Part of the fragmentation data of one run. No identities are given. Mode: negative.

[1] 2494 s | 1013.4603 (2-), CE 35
829.4241	22
851.5146	41
959.3939	21
969.4023	14
976.5735	15
981.5596	23
982.7131	32
989.6276	17
991.5146	100
998.4741	19

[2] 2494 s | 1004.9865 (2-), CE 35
915.7531	11
952.4084	14
953.2083	4
961.3822	14
965.4117	7
974.3457	100
975.0884	25
983.3478	93
984.1534	23
987.2695	6

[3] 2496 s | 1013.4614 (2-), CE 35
829.6740	24
851.6550	42
959.4338	12
969.8081	18
981.7732	33
982.8110	28
989.7947	17
991.7244	100
995.8667	9
998.7778	19

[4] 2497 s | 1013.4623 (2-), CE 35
829.4586	27
851.4899	40
959.4510	14
967.5189	14
981.6234	31
982.7498	27
989.5764	16
991.5099	100
995.7656	15
998.5476	27

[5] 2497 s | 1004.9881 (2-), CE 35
915.4438	7
952.3042	17
961.0293	7
961.6924	6
965.4890	7
974.2798	100
975.0305	4
983.2861	96
987.2944	9
1996.7040	58

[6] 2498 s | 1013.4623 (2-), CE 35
829.8027	36
851.7622	60
852.5111	21
981.7783	36
982.7513	36
983.6335	22
989.8903	31
991.5449	44
992.1748	100
998.7827	22

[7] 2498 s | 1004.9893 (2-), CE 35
939.1995	2
952.2268	14
958.9778	6
961.0746	18
965.1738	7
968.1470	4
974.0544	100
983.1329	89
987.1643	6

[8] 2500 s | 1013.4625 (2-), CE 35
851.4512	55
852.0658	27
959.8342	31
976.7183	22
981.7166	54
982.6448	40
989.8478	45
991.5427	100
992.2031	69
998.7487	26

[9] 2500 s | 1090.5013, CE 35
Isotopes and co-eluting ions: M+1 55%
954.6292	5
980.4821	6
985.5312	5
998.4626	20
1002.4397	16
1024.3901	5
1028.4680	19
1042.5166	33
1046.4893	100
1072.4700	28

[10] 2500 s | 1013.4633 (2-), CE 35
829.7383	30
851.7262	47
852.6008	12
981.4177	17
982.2206	33
983.2074	33
989.8469	21
991.8313	100
992.6147	31
999.1334	22

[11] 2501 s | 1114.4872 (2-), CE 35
1052.3485	13
1060.8621	40
1073.8124	15
1074.7645	14
1082.6892	67
1083.7395	52
1090.7151	39
1092.8889	100
1096.8026	27
1099.8391	27

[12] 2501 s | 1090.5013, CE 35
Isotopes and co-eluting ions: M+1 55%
998.5129	19
999.6003	11
1002.5197	17
1028.4968	21
1042.4482	39
1043.5386	19
1046.5756	100
1047.4955	48
1072.4504	30
1073.5374	13

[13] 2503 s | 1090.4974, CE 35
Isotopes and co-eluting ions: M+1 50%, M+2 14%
954.5115	5
980.4541	5
984.5173	5
998.5583	22
1002.5809	18
1024.4722	4
1028.4861	21
1042.4911	35
1046.4651	100
1072.5176	23

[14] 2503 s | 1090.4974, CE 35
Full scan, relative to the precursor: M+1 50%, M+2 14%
998.5242	21
1002.5439	14
1028.4758	21
1029.4932	11
1042.4817	40
1043.5187	17
1046.5172	100
1047.5056	45
1072.4607	27
1073.4915	12

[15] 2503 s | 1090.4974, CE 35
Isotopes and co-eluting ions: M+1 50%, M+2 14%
999.5322	20
1003.5062	19
1029.5579	20
1043.4873	49
1044.5510	12
1046.9104	14
1047.5592	100
1048.4966	40
1073.4316	34
1074.5480	10

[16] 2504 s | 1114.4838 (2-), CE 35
1060.7096	39
1073.7485	19
1082.7402	78
1083.8403	35
1090.4470	25
1091.1392	36
1092.8300	100
1096.4805	22
1099.6633	31
1989.4470	69

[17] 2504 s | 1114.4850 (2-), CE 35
1060.5957	32
1069.5854	40
1070.6619	27
1073.8542	31
1082.5527	67
1083.6112	52
1090.6665	41
1092.6331	100
1096.7708	55
1099.5707	74

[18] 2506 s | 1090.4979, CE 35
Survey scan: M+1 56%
941.4493	4
954.5609	5
980.4626	6
998.5681	22
1002.6694	15
1024.5874	5
1028.5748	20
1042.4583	35
1046.5161	100
1072.4568	23

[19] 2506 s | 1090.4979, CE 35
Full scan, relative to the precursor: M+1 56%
998.5084	21
999.5477	11
1002.4908	13
1028.5189	20
1042.4812	39
1043.5386	18
1046.5323	100
1047.5062	47
1072.4111	24
1073.5674	13

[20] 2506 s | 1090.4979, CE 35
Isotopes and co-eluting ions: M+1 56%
999.5220	18
1000.5778	8
1003.5896	12
1029.4399	18
1043.4500	37
1044.4414	12
1047.4758	100
1048.4979	31
1073.4709	26
1074.4895	7

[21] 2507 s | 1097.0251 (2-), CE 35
974.2806	15
983.0024	6
983.6371	7
996.1628	11
1005.2092	11
1044.4680	4
1053.3025	19
1060.3650	5
1066.2910	18
1075.2805	100

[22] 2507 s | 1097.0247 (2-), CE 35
952.0612	4
973.9703	10
983.1282	11
996.0803	7
1005.0616	9
1044.5935	3
1053.0060	22
1059.9778	4
1066.2104	22
1075.0547	100

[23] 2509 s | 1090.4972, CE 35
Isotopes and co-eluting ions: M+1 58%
999.5173	17
1000.4854	8
1003.5588	11
1029.4272	19
1043.3872	37
1044.4297	13
1047.4412	100
1048.4768	32
1073.4475	28
1074.4829	9

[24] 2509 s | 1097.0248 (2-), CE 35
961.4498	4
973.9551	8
974.6011	7
983.2528	12
996.1495	9
1005.2939	13
1045.0261	4
1053.2711	21
1066.2106	14
1075.2880	100

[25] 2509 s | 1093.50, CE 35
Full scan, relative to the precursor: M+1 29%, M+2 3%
1000.5398	18
1004.5647	14
1030.4521	22
1044.4181	41
1045.4966	10
1047.7728	11
1048.5215	100
1049.5291	29
1074.4646	28
1075.5906	8

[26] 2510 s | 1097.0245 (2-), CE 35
952.0802	6
974.0344	9
982.9807	14
996.0583	10
1005.1099	10
1044.1240	4
1053.0577	20
1060.0835	6
1066.1689	17
1075.0391	100

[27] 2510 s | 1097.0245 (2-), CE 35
974.0125	7
974.6582	9
983.3157	13
1005.3048	10
1053.1659	7
1053.8287	15
1066.4269	18
1067.2788	8
1075.3455	100
1076.1455	19

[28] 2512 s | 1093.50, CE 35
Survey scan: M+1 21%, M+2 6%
1000.5732	16
1004.5031	12
1005.4929	6
1030.5217	20
1044.4847	35
1045.4346	9
1048.4478	100
1049.5551	27
1074.4417	26
1075.4485	7

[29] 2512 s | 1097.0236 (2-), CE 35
952.2491	5
974.3237	11
982.9836	10
983.6855	7
996.2305	12
1005.0833	6
1053.3215	17
1066.3291	17
1067.1879	6
1075.2948	100

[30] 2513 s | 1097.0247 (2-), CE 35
961.1421	4
973.9420	17
983.1516	15
995.9309	7
1005.1154	13
1053.0665	20
1060.0525	3
1066.2657	37
1075.0756	100
1082.1490	8

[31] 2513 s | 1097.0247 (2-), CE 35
974.3615	16
983.0417	6
983.6611	11
996.3840	8
1005.3398	10
1053.3772	16
1066.2754	14
1067.3199	10
1075.3906	100
1076.1379	20

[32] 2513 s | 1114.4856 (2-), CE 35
1061.0260	26
1067.8873	15
1070.6068	30
1073.8640	31
1082.6840	74
1083.8036	39
1090.7544	34
1092.7662	100
1096.9491	62
1099.4446	18

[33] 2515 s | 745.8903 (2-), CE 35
539.5539	100
624.4144	81
625.4517	17
642.5413	17
661.0718	36
668.2230	30
725.2876	26
728.6011	21
849.4554	86
850.4312	24

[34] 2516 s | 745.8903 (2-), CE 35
339.4190	25
539.5204	100
624.4419	83
625.5328	29
661.1391	36
668.1061	32
724.9744	28
728.7179	30
849.4237	69
850.4288	31

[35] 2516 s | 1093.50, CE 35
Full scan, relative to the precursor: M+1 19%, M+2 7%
1000.5969	19
1004.5667	19
1030.4843	24
1044.4528	38
1045.5055	15
1047.4873	9
1048.5237	100
1049.5913	30
1074.4686	29
1075.5187	8

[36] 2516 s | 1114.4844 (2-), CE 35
1051.5947	22
1069.3933	50
1070.4768	42
1073.6832	30
1082.7063	100
1083.5647	63
1090.7094	71
1092.5870	40
1096.9720	41
1099.6320	51

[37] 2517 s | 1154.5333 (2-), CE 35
1097.3337	23
1108.9155	23
1117.8691	38
1123.7446	32
1130.8326	53
1132.5238	33
1133.1339	36
1136.8070	26
1137.5002	19
1139.8126	100

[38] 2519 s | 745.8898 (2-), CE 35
530.9592	20
539.5344	100
623.8751	19
624.5514	96
660.9310	42
668.2324	33
724.9318	28
728.7665	27
849.5298	82
850.4990	52

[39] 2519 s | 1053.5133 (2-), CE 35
1000.8762	6
1009.8270	21
1016.5654	2
1022.4651	7
1023.1053	16
1031.8037	100

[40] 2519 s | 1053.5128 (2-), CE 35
978.7920	2
1000.7935	7
1009.6957	28
1022.7623	25
1031.5825	100
1203.6580	3

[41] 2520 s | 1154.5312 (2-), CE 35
1097.3932	23
1108.7531	55
1117.5298	36
1118.1918	28
1123.8030	87
1130.8424	71
1132.5686	73
1133.1874	46
1136.9539	63
1139.7993	100

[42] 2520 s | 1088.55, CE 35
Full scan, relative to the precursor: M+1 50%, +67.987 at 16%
431.0862	4
460.2648	3
559.4021	33
656.3577	5
674.5424	13
918.6434	8
942.5845	4
960.4838	5
1050.6191	4
1070.5789	100

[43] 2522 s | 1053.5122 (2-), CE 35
1000.7979	5
1009.8242	20
1016.7937	3
1022.9558	26
1031.8055	100

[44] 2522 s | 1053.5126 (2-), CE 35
1000.7249	5
1009.5967	22
1016.5295	4
1022.6837	24
1031.5308	100
1032.2432	3

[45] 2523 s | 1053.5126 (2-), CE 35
1000.8639	5
1001.8159	2
1009.8186	20
1010.5933	6
1016.8307	3
1022.8967	22
1023.7854	9
1031.8318	100
1032.5670	18

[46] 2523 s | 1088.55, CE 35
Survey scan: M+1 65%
460.2378	3
559.4087	27
656.3887	11
674.3354	9
898.6593	2
918.5356	5
942.3322	5
1026.6942	4
1070.5549	100

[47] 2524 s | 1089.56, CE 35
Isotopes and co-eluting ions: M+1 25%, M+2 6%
559.3907	38
560.4218	7
656.5638	4
657.4185	5
674.4354	15
918.6296	8
942.6078	6
1026.7355	5
1070.5986	100
1071.5264	55

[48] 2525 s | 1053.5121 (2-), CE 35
1000.9036	6
1009.8240	23
1016.9553	2
1022.7795	21
1023.5999	5
1031.7911	100

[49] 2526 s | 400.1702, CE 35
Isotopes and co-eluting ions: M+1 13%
340.1933	100

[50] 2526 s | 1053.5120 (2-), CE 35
1000.7961	8
1009.6570	24
1016.5437	3
1022.6873	26
1031.5509	100
1032.2100	7

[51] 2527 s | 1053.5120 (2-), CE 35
1000.5568	2
1001.2397	4
1009.8486	21
1010.6603	4
1016.7825	3
1022.8938	21
1023.6119	9
1031.8156	100
1032.5701	24

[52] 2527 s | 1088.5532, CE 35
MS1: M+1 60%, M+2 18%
431.1858	4
460.3888	4
559.5077	28
674.4673	15
755.7595	3
918.6479	9
942.4967	8
960.4478	9
1026.5369	11
1070.6061	100

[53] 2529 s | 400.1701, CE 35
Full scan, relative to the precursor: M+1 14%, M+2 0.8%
340.1918	100

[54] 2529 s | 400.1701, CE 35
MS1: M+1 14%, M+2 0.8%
340.3655	19
341.2696	100
355.1832	4

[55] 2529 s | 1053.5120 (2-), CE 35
1000.8706	6
1009.8629	23
1010.5796	9
1017.1116	4
1022.9617	30
1023.8506	8
1031.5292	53
1032.1882	100
1036.4421	6
1038.5989	3

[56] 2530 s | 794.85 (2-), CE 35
635.5993	5
736.1434	3
748.8486	6
751.0822	22
758.1122	11
764.0762	17
771.0652	7
773.1109	100
779.9427	5
780.6127	4

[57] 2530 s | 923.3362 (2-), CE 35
841.5529	39
868.5994	13
874.3527	100
875.1202	20
878.6685	27
879.7485	14
884.5750	19
890.3338	47
905.7647	12
906.5825	14

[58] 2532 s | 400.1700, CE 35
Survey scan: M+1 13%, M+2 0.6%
340.2639	100

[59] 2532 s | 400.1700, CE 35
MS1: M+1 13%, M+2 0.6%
340.2855	22
341.2167	100

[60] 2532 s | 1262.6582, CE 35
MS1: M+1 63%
804.5159	14
976.6528	7
1105.5557	9
1129.5823	13
1130.6136	7
1133.4995	9
1147.6851	100
1220.8510	18
1244.5851	33
1245.7007	18

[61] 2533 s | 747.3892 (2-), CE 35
695.6587	3
701.7073	3
710.6832	47
716.7067	7
717.9703	3
723.7344	2
725.6420	100
726.7163	2
732.5965	49

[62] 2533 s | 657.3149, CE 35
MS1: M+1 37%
227.0567	33
314.3555	3
342.2007	3
489.4148	3
496.3355	2
522.4681	2
540.2732	11
611.1800	3
621.4062	2
639.3568	100

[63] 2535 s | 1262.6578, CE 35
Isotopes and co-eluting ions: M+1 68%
804.4984	9
976.5972	12
1105.7427	10
1129.7200	12
1130.7144	8
1133.6731	11
1147.6206	100
1220.6505	16
1244.6698	28
1245.7079	15

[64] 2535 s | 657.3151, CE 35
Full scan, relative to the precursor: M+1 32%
227.1313	28
342.2422	3
411.2401	3
429.3365	3
489.4196	7
496.4720	3
540.3420	10
595.5284	4
621.3124	6
639.4430	100

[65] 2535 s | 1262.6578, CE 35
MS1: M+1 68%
804.5220	13
1129.5470	14
1130.7136	15
1133.6450	10
1147.6292	100
1148.6290	62
1220.7173	15
1244.6252	25
1245.6676	37
1246.5911	11

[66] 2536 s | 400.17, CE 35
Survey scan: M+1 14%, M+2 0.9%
340.3330	29
341.2184	100

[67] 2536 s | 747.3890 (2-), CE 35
651.5684	3
695.7752	6
701.4816	2
704.5812	3
710.6379	46
716.7160	9
717.8201	7
725.6373	100
732.5027	39
733.1118	14

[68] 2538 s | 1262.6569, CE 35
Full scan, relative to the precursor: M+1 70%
804.5378	9
976.5348	7
1105.5771	9
1129.5913	9
1130.5883	11
1133.6737	12
1147.6382	100
1220.7064	17
1244.6693	26
1245.6418	11

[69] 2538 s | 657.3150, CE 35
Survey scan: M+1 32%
227.1415	25
342.1777	3
411.3454	3
429.2917	4
489.3022	6
496.3247	3
522.3848	3
540.2733	9
595.4434	5
639.3594	100

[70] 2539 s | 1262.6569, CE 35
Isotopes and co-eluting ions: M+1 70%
1105.6481	12
1130.6973	18
1133.6973	13
1147.6282	100
1148.6198	74
1220.6079	18
1221.6633	15
1244.6879	33
1245.6344	36
1246.6256	12

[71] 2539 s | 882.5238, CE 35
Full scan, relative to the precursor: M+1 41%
450.3468	5
623.5786	8
691.6234	3
709.6557	9
751.6218	5
840.6823	5
846.5629	27
847.6135	5
864.5336	100
865.6450	4

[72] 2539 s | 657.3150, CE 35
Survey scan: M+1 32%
226.9923	22
228.0420	10
429.8790	4
489.3402	6
490.3466	4
540.3745	6
541.4786	5
611.4645	6
639.3461	29
640.3409	100

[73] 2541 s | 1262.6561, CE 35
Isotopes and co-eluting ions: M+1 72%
804.5274	10
1129.6707	12
1130.6357	17
1133.6140	10
1147.6714	100
1148.5925	54
1220.7035	20
1244.6948	33
1245.6731	33
1246.6995	11

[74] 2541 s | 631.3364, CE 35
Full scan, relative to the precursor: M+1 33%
229.0967	27
273.0542	100
293.2380	25
404.3680	99
421.2712	32
456.3560	22
518.3727	38
586.5427	33
587.4874	15
613.4316	69

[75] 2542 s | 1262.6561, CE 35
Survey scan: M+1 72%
805.5588	10
1130.6705	14
1131.6677	15
1134.6775	14
1147.9285	19
1148.6694	100
1149.7004	54
1221.6943	21
1245.6252	34
1246.6760	32

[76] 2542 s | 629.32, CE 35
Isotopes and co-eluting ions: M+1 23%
209.1618	3
276.1134	4
308.0981	32
320.1897	4
421.4849	5
474.4828	5
488.3649	8
518.4282	6
585.4946	100
586.4150	5

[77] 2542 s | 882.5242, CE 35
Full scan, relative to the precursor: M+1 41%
450.4023	10
623.6153	17
640.4258	8
691.5511	7
709.5334	7
820.7404	7
822.8283	7
840.6162	8
846.5856	32
864.5149	100

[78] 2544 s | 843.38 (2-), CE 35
635.5927	3
790.6031	4
797.7047	8
799.7062	24
806.4484	8
812.4675	12
813.1147	11
819.6852	10
821.5793	100
828.5057	9

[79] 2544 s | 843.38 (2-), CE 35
797.6586	6
799.7034	19
806.7360	7
812.6711	15
813.4818	5
819.7129	7
821.6408	100
822.4772	11
825.8495	3
828.7910	12

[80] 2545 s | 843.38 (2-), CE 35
797.6848	6
799.7420	21
800.7083	5
806.7075	7
812.7429	17
813.6190	6
819.6594	7
821.7282	100
822.6168	19
828.7329	14

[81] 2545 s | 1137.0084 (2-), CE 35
974.2646	20
996.0667	7
1036.2100	7
1044.2865	9
1066.3397	35
1079.3217	13
1088.3413	32
1092.9889	7
1106.5769	25
1115.2845	100

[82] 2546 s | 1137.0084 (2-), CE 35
974.0452	13
995.9927	14
1044.0581	9
1057.1283	9
1066.0437	30
1079.2013	12
1088.2024	32
1093.1123	9
1106.3306	22
1115.0383	100

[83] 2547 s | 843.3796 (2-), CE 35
790.7097	3
797.3877	6
797.9981	3
799.6552	25
806.5792	10
812.7147	18
819.6627	8
821.6161	100
825.8770	3
828.6943	15

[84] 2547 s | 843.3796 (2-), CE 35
798.1633	4
799.8118	24
806.7101	10
812.7783	16
813.5515	4
819.4194	4
820.0384	6
821.6938	100
822.5180	6
828.6604	11

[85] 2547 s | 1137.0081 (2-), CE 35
974.2485	12
996.2559	11
1036.2483	7
1066.0438	16
1066.6880	13
1079.3555	7
1088.3796	26
1093.2896	8
1106.2937	14
1115.2441	100

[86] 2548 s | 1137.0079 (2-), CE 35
974.0500	16
995.9866	10
1036.0837	9
1057.1898	9
1066.0496	30
1079.1252	14
1088.0702	29
1093.0560	11
1106.2794	23
1115.0692	100

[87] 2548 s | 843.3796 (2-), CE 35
798.1625	7
799.7237	21
800.5046	5
806.6986	10
812.8033	16
813.6263	4
819.7648	8
821.7021	100
822.4688	19
828.7186	15

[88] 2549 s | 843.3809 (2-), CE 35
790.7858	5
797.6248	7
799.4458	15
800.0777	7
806.4421	7
812.4721	10
813.1311	9
819.6702	7
821.6058	100
828.5793	11

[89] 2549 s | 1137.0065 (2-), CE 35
974.0647	10
996.0310	9
1036.1394	10
1044.3181	8
1066.3311	34
1079.3545	11
1088.3654	30
1106.3269	17
1107.0631	8
1115.2820	100

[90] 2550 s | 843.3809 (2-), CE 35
635.5546	4
797.7246	8
799.5140	13
800.1142	14
806.6658	10
812.8977	20
819.7581	10
821.6498	100
822.5026	11
828.6550	11

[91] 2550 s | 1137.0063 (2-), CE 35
974.0717	17
987.0908	6
996.0059	14
1044.0698	6
1066.0496	34
1079.0691	9
1088.0463	28
1093.0515	8
1106.2838	27
1115.0431	100

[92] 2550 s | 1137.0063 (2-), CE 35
974.3416	15
996.2911	13
1066.3450	36
1079.3323	15
1088.2615	42
1093.3307	14
1106.4543	24
1107.1770	12
1115.0892	67
1115.7317	100

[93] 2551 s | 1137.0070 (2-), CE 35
974.3308	23
996.4319	19
1066.2643	38
1067.1115	11
1079.8212	13
1088.3782	39
1106.4424	25
1107.2148	15
1115.0552	53
1115.6996	100

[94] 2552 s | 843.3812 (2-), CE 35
797.7480	8
799.4899	9
800.1517	12
806.7707	9
812.8453	19
813.6754	6
820.2313	6
821.7032	100
822.5437	22
828.6729	14

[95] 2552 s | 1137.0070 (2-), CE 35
974.4741	10
996.7288	14
1036.8591	6
1044.8247	6
1066.7405	29
1079.4783	7
1088.7565	29
1107.1631	19
1115.7283	100
1116.6071	8

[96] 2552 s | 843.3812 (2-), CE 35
798.1706	10
799.9731	16
800.7383	6
807.5966	7
813.1893	19
814.1405	6
820.1579	8
822.1119	100
823.0600	11
829.1294	13

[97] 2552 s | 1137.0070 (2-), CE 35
974.9144	13
996.9995	10
1058.4161	8
1067.2019	25
1080.2349	10
1089.0876	21
1089.8086	9
1094.2064	8
1107.3435	16
1116.2156	100

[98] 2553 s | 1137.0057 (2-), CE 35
974.2935	17
996.2183	11
1036.3171	9
1066.3702	32
1079.7339	9
1088.3384	27
1106.4421	18
1107.2356	12
1115.3450	100
1116.1345	14

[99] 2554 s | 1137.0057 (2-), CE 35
974.5066	9
996.4991	9
1044.7957	7
1066.5696	16
1067.1934	13
1080.3899	6
1088.7563	28
1093.7350	10
1106.8346	19
1115.7081	100

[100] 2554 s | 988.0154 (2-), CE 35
734.4031	15
948.3137	29
955.2915	22
957.0283	45
957.7104	57
964.1230	20
964.7239	22
966.3480	49
970.1021	90
970.7025	100

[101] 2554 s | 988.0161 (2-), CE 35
734.4091	10
914.6886	8
948.1870	17
955.2047	16
957.1655	59
958.1686	9
964.0977	21
966.1849	29
970.2041	100
1223.6970	12

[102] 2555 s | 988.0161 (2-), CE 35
948.3384	12
955.4250	15
957.3953	50
958.3210	22
964.0938	11
964.7396	17
966.3733	28
967.2426	9
970.2998	100
971.1482	34

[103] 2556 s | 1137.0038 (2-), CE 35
974.4458	7
996.6344	11
1036.7654	9
1057.7485	7
1066.7463	30
1088.5933	20
1089.3936	11
1107.3293	17
1115.7257	100
1116.6494	7

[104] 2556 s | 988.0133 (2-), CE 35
734.4441	8
948.1079	10
948.7473	9
955.3104	11
957.3856	49
958.4443	9
964.2867	20
966.3320	27
970.3137	100
1223.6520	8

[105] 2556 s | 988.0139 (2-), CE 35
734.5610	10
914.6776	7
948.1920	19
955.0992	11
957.2178	54
958.2195	9
964.1722	25
966.1443	21
970.1527	100
1223.6924	12

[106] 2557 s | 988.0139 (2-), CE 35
734.4408	10
948.3608	13
955.4028	13
957.0376	23
957.8439	46
964.3916	26
966.4189	26
967.2664	12
970.3511	100
971.0842	31

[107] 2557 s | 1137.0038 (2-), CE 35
974.9885	14
996.9817	10
1045.0355	7
1067.0403	23
1067.7222	8
1080.3605	9
1089.1184	25
1089.7815	7
1107.3213	18
1116.2051	100

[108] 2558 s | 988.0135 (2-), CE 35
734.4082	9
948.1018	8
948.7041	14
955.3340	13
957.3351	53
958.3804	6
964.3242	21
966.3309	23
970.3872	100
1223.6660	10

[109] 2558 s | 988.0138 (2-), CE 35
690.4341	6
734.4302	8
948.1782	19
955.0592	12
957.2146	54
958.0812	8
964.1908	20
966.1866	23
970.1682	100
1223.6423	12

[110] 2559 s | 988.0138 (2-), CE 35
734.4604	9
948.3444	15
955.4009	11
957.3867	50
958.1394	12
964.3600	22
966.3907	26
967.2632	10
970.3594	100
971.1912	20

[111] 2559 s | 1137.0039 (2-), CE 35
975.2229	10
997.1019	13
1067.0471	21
1067.7380	11
1080.0646	10
1089.2032	30
1094.1960	12
1107.3429	20
1115.6572	14
1116.2877	100

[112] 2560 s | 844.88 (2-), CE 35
798.1400	8
800.1525	18
806.9589	5
813.1861	17
813.9582	4
819.9622	6
820.6476	5
822.0850	100
823.0574	12
829.1325	15

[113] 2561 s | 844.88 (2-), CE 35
798.1769	11
799.5617	6
800.2279	22
807.1443	10
813.2742	21
820.2202	12
821.9529	100
822.7010	46
829.0884	19
835.2126	5

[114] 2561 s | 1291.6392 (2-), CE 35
1204.9349	30
1213.9347	48
1258.8545	18
1261.9077	53
1267.9429	100
1270.7004	39
1271.3179	30
1274.1927	70
1276.9303	70
1532.7529	18

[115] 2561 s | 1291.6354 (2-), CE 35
1213.9592	69
1261.9767	68
1267.9829	100
1268.7531	31
1270.7026	36
1271.3926	56
1274.0732	67
1274.8372	39
1276.7043	37
1277.4465	56

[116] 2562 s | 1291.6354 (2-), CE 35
962.5936	32
1213.6306	56
1258.6781	32
1261.6221	38
1267.7229	100
1270.6777	63
1273.9357	65
1276.6674	53
1532.7584	34
1602.7111	32

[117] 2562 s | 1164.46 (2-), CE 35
1071.4542	54
1093.1514	56
1105.9893	26
1114.9484	70
1115.5820	17
1120.2690	31
1133.1107	38
1141.9298	100
1142.5673	65
1146.2716	23

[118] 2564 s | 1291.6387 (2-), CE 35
1029.9208	22
1204.8673	24
1213.9229	56
1261.9106	57
1267.9677	100
1270.9369	63
1274.3594	48
1276.9644	73
1532.8505	20
1985.1520	21

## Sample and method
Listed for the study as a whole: food metagenome, blank sample
Acquired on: LTQ-FT (Thermo Fisher Scientific)
This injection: food: Liquid milk; organism: food metagenome
Study: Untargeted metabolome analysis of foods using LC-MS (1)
